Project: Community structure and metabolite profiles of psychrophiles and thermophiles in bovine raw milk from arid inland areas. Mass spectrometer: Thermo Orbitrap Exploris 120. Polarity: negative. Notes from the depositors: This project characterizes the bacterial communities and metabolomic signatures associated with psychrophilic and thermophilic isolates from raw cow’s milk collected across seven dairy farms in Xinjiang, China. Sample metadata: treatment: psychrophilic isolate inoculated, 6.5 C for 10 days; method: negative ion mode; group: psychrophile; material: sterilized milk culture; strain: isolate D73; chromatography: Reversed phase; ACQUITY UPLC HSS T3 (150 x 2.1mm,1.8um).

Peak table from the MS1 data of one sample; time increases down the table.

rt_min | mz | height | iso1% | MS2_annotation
5.85 | 517.0828 | 3.7e5 | 36 |
5.86 | 529.3055 | 7.1e5 | 30 |
5.86 | 453.1989 | 2.3e5 | 24 |
5.87 | 639.1216 | 2.7e5 | 19 |
5.87 | 516.0863 | 2.5e5 | - |
5.88 | 573.3322 | 3.5e5 | 30 |
5.89 | 741.3394 | 6.2e5 | 55 |
5.90 | 339.1999 | 1.3e7 | 21 |
5.90 | 439.1254 | 5.7e5 | 32 |
5.91 | 575.1096 | 2.2e5 | 27 |
5.92 | 116.9287 | 2.1e6 | - |
5.92 | 371.0661 | 3.1e5 | 36 |
5.93 | 271.2281 | 3.9e5 | - |
5.94 | 332.2446 | 2.9e5 | 20 |
5.95 | 535.8681 | 2.7e5 | 24 |
5.95 | 703.1344 | 2.5e5 | 20 |
5.95 | 116.9287 | 2.1e6 | - |
5.96 | 459.2029 | 5.1e5 | 24 |
5.96 | 337.2058 | 3.9e6 | 19 |
5.96 | 438.1089 | 9.3e5 | - |
5.96 | 659.2298 | 5.8e5 | 45 | C40H35O9-
5.96 | 739.3449 | 3.4e5 | 47 |
5.97 | 713.2769 | 3.0e5 | 44 | C44H41O9-
5.97 | 117.9288 | 2.7e5 | - |
5.97 | 579.0338 | 2.3e5 | - |
5.97 | 491.2669 | 5.8e5 | 32 |
5.98 | 537.2726 | 2.7e5 | 34 |
5.99 | 639.1220 | 2.2e5 | - |
6.01 | 313.2388 | 4.1e5 | 23 |
6.02 | 439.1049 | 1.4e6 | - |
6.04 | 339.1667 | 3.1e5 | 19 |
6.05 | 116.9287 | 2.3e6 | - |
6.05 | 517.1260 | 1.2e6 | 22 |
6.05 | 703.1347 | 2.5e5 | - |
6.06 | 473.2830 | 2.5e6 | 31 |
6.06 | 875.4218 | 4.5e5 | 64 |
6.07 | 617.1568 | 2.6e5 | 24 |
6.07 | 645.2143 | 2.0e5 | 43 |
6.07 | 332.2812 | 2.0e5 | - |
6.08 | 381.2319 | 2.8e6 | 22 |
6.08 | 134.8948 | 2.5e6 | - |
6.08 | 295.2283 | 4.1e5 | 27 |
6.09 | 464.1268 | 2.2e6 | - |
6.09 | 985.3452 | 5.0e5 | 63 |
6.09 | 500.0730 | 2.1e5 | - |
6.11 | 116.9287 | 2.4e6 | - |
6.12 | 321.2109 | 2.3e5 | 19 |
6.12 | 499.0720 | 6.4e5 | - |
6.12 | 767.1484 | 2.4e5 | 29 |
6.12 | 581.1388 | 3.6e6 | 20 |
6.12 | 101.9340 | 2.4e5 | - |
6.12 | 495.1556 | 2.4e5 | 26 |
6.13 | 681.1689 | 3.4e5 | 24 |
6.14 | 498.0756 | 4.7e5 | - |
6.14 | 440.1059 | 4.2e5 | - |
6.14 | 519.0666 | 4.0e5 | - |
6.14 | 677.2403 | 3.9e5 | 42 |
6.14 | 525.0941 | 2.0e5 | - |
6.15 | 425.2582 | 1.7e6 | 23 |
6.15 | 269.2125 | 4.6e5 | - |
6.16 | 872.4493 | 3.2e6 | 53 |
6.16 | 533.1209 | 1.4e6 | 18 |
6.16 | 882.4784 | 3.2e5 | 58 |
6.16 | 899.4681 | 2.6e5 | 46 |
6.17 | 313.0789 | 8.7e6 | 25 |
6.17 | 297.0475 | 1.1e6 | - |
6.17 | 298.0470 | 2.2e5 | - |
6.17 | 647.2299 | 1.1e6 | 44 |
6.18 | 524.0939 | 5.5e5 | - |
6.18 | 466.1241 | 3.9e5 | 26 |
6.18 | 831.1597 | 3.1e5 | 27 |
6.18 | 437.1078 | 3.0e6 | - |
6.18 | 134.8948 | 2.6e6 | - |
6.18 | 116.9287 | 2.4e6 | - |
6.18 | 100.9338 | 1.8e6 | - |
6.18 | 497.0748 | 1.2e6 | - |
6.18 | 465.1279 | 7.2e5 | - |
6.19 | 645.1514 | 5.7e6 | 24 |
6.19 | 745.1817 | 4.5e5 | 23 |
6.19 | 717.0821 | 4.0e5 | 35 |
6.19 | 635.1226 | 2.9e5 | 24 |
6.19 | 469.2842 | 9.4e5 | 28 |
6.20 | 620.3594 | 2.2e5 | 36 |
6.21 | 134.8948 | 2.7e6 | - |
6.21 | 295.1406 | 2.7e6 | 14 |
6.21 | 249.1350 | 1.2e6 | 9 |
6.22 | 614.1212 | 2.7e5 | 24 |
6.22 | 597.1338 | 3.0e6 | 25 |
6.23 | 895.1717 | 2.9e5 | 30 |
6.23 | 513.3108 | 4.8e5 | 26 |
6.24 | 144.9236 | 7.2e5 | - |
6.24 | 809.1931 | 3.6e5 | 30 |
6.24 | 465.3258 | 3.2e5 | 30 |
6.25 | 709.1639 | 5.9e6 | 25 |
6.25 | 809.0895 | 5.6e5 | 36 |
6.25 | 781.0942 | 5.3e5 | 35 |
6.25 | 483.2063 | 2.8e5 | 35 |
6.25 | 449.1337 | 4.1e5 | - |
6.25 | 699.1350 | 3.3e5 | 25 |
6.26 | 959.1836 | 3.0e5 | 32 |
6.26 | 557.3373 | 2.6e5 | 26 |
6.26 | 116.9287 | 2.5e6 | - |
6.26 | 297.2438 | 5.8e5 | - |
6.27 | 447.1367 | 2.7e6 | 31 |
6.27 | 489.2779 | 8.2e5 | 30 |
6.27 | 675.2246 | 5.9e5 | 45 |
6.27 | 293.2125 | 2.4e5 | 26 |
6.27 | 271.2282 | 2.3e5 | 21 |
6.27 | 983.3295 | 2.0e5 | 78 |
6.27 | 661.1465 | 3.7e6 | 25 |
6.27 | 134.8948 | 2.9e6 | - |
6.27 | 678.1365 | 4.6e5 | 24 |
6.27 | 873.2057 | 3.0e5 | 43 |
6.27 | 733.0772 | 2.4e5 | 30 |
6.28 | 135.8949 | 3.6e5 | - |
6.28 | 666.0610 | 4.3e5 | 51 |
6.29 | 773.1763 | 5.2e6 | 29 |
6.29 | 873.1016 | 8.5e5 | 37 |
6.29 | 845.1064 | 5.5e5 | 39 |
6.29 | 645.2116 | 4.6e5 | 40 |
6.29 | 763.1472 | 3.7e5 | 24 |
6.29 | 160.9357 | 3.2e5 | - |
6.30 | 411.2183 | 2.2e5 | 38 |
6.30 | 713.2767 | 2.1e5 | 47 |
6.31 | 401.1311 | 8.0e5 | 29 |
6.32 | 725.1590 | 2.9e6 | 33 |
6.32 | 920.4495 | 1.2e6 | 64 |
6.32 | 742.1492 | 3.3e5 | 33 |
6.32 | 797.0895 | 2.5e5 | 38 |
6.33 | 937.1143 | 8.6e5 | 47 |
6.33 | 854.1812 | 7.3e5 | - |
6.34 | 909.1192 | 5.0e5 | 36 |
6.34 | 116.9287 | 2.5e6 | - |
6.35 | 535.1330 | 3.6e5 | 24 |
6.35 | 806.1620 | 2.7e5 | 34 |
6.35 | 481.3650 | 2.1e5 | - |
6.36 | 789.1711 | 1.9e6 | 47 |
6.36 | 797.2403 | 1.1e6 | 53 |
6.36 | 561.1563 | 8.4e5 | 32 |
6.36 | 843.2455 | 7.2e5 | 56 |
6.36 | 508.1047 | 2.6e5 | - |
6.36 | 889.0961 | 2.3e5 | 34 |
6.37 | 134.8948 | 3.4e6 | - |
6.37 | 973.1315 | 3.6e5 | - |
6.38 | 297.2438 | 7.7e5 | 19 |
6.39 | 471.3487 | 2.3e5 | 31 |
6.39 | 953.1090 | 2.2e5 | 45 |
6.39 | 623.4541 | 2.3e5 | 40 |
6.40 | 853.1834 | 1.5e6 | - |
6.40 | 599.1461 | 5.1e5 | 21 |
6.40 | 489.2778 | 3.9e5 | 32 |
6.40 | 581.0135 | 3.5e5 | 18 |
6.41 | 223.0285 | 3.6e5 | - |
6.41 | 937.2164 | 3.1e5 | - |
6.43 | 529.6431 | 1.8e6 | 15 |
6.43 | 917.1962 | 1.1e6 | - |
6.43 | 499.6452 | 4.9e5 | - |
6.43 | 527.6478 | 4.2e5 | - |
6.43 | 469.6465 | 2.6e5 | - |
6.44 | 221.1549 | 9.2e5 | 18 |
6.44 | 327.1125 | 5.5e5 | 20 |
6.45 | 663.1588 | 4.7e5 | 28 |
6.45 | 645.0276 | 6.7e5 | 18 |
6.45 | 981.2087 | 6.6e5 | - |
6.45 | 373.0455 | 3.2e5 | 31 |
6.45 | 509.1009 | 2.3e5 | 28 |
6.46 | 419.0512 | 3.2e5 | 27 |
6.46 | 837.1886 | 5.1e6 | 32 |
6.46 | 827.1604 | 2.8e5 | 27 |
6.46 | 598.3166 | 2.3e5 | - |
6.47 | 507.1036 | 6.5e5 | - |
6.47 | 899.5541 | 3.5e5 | 60 |
6.48 | 789.1713 | 1.1e6 | - |
6.48 | 727.1705 | 3.9e5 | 35 |
6.48 | 564.3452 | 3.5e5 | 38 |
6.48 | 713.2768 | 2.2e5 | 49 |
6.49 | 901.2012 | 5.4e6 | 31 |
6.49 | 709.0400 | 4.3e5 | 24 |
6.49 | 100.1349 | 2.5e5 | - |
6.50 | 891.1722 | 2.6e5 | - |
6.51 | 233.1550 | 4.9e6 | 17 |
6.51 | 853.1838 | 1.3e6 | - |
6.51 | 791.1821 | 3.2e5 | 38 |
6.51 | 955.1837 | 2.3e5 | 43 |
6.51 | 107.2476 | 2.3e5 | - |
6.51 | 269.2125 | 3.2e5 | 20 |
6.52 | 965.2135 | 5.1e6 | 35 |
6.52 | 983.2106 | 2.4e5 | 32 |
6.52 | 247.1706 | 1.8e6 | 17 |
6.52 | 271.2282 | 2.0e5 | - |
6.53 | 597.3148 | 4.2e5 | - |
6.53 | 327.2909 | 3.4e5 | - |
6.53 | 691.2562 | 2.0e5 | 49 |
6.53 | 295.2283 | 7.8e5 | 19 |
6.53 | 855.1915 | 2.8e5 | 33 |
6.54 | 917.1962 | 1.4e6 | 50 |
6.54 | 661.2459 | 5.4e5 | 38 |
6.54 | 223.0285 | 3.8e5 | - |
6.54 | 543.1359 | 2.4e5 | 35 |
6.55 | 373.0456 | 5.2e5 | 30 |
